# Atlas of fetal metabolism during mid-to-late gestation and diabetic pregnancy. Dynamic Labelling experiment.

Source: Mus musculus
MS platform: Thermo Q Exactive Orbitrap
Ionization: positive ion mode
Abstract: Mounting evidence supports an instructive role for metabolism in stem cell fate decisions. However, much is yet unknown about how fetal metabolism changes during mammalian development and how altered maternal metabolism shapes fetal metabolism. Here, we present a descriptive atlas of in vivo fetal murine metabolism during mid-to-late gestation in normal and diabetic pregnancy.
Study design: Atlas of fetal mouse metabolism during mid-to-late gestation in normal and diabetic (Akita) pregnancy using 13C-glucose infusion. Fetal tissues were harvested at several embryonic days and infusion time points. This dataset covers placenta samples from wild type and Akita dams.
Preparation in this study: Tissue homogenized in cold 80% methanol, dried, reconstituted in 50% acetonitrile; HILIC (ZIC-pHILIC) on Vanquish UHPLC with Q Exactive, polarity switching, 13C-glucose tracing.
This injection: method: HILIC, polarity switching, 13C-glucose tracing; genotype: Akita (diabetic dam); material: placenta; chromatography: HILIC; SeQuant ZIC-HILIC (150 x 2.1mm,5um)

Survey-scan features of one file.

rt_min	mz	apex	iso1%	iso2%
7.36	127.0863	1.8e4	-	-
7.36	194.0318	1.8e4	-	-
7.36	523.1130	1.5e4	-	-
7.36	298.8122	1.4e4	-	-
7.42	162.9553	5.3e4	-	-
7.42	483.1090	4.6e4	-	-
7.42	275.9997	3.9e4	-	-
7.42	157.0797	3.7e4	-	-
7.42	412.1112	3.1e4	-	-
7.42	178.1222	2.5e4	-	-
7.42	227.1130	2.4e4	-	-
7.42	232.0396	2.3e4	-	-
7.42	181.9610	2.2e4	-	-
7.42	128.0704	2.0e4	-	-
7.42	186.0863	2.0e4	-	-
7.42	253.0508	1.7e4	-	-
7.42	345.1039	1.3e4	-	-
7.42	111.0746	1.0e4	-	-
7.42	184.0506	9.9e3	-	-
7.42	260.0258	9.8e3	-	-
7.42	189.0967	8.5e3	-	-
7.42	80.0498	6.0e3	-	-
7.47	238.0442	7.1e4	-	-
7.47	138.9190	3.2e4	-	-
7.47	384.1131	2.9e4	-	-
7.47	212.1028	2.5e4	-	-
7.47	250.0635	1.5e4	-	-
7.47	282.8384	1.5e4	-	-
7.47	195.0020	1.4e4	-	-
7.47	216.8672	1.3e4	-	-
7.47	184.1010	1.3e4	-	-
7.47	186.2211	9.2e3	-	-
7.47	285.1181	8.4e3	-	-
7.47	315.9501	7.6e3	-	-
7.47	196.8775	7.5e3	-	-
7.47	139.0498	7.1e3	-	-
7.47	184.2725	5.7e3	-	-
7.52	195.0420	7.2e4	-	-
7.52	185.0702	6.4e4	-	-
7.52	86.0968	4.4e4	-	-
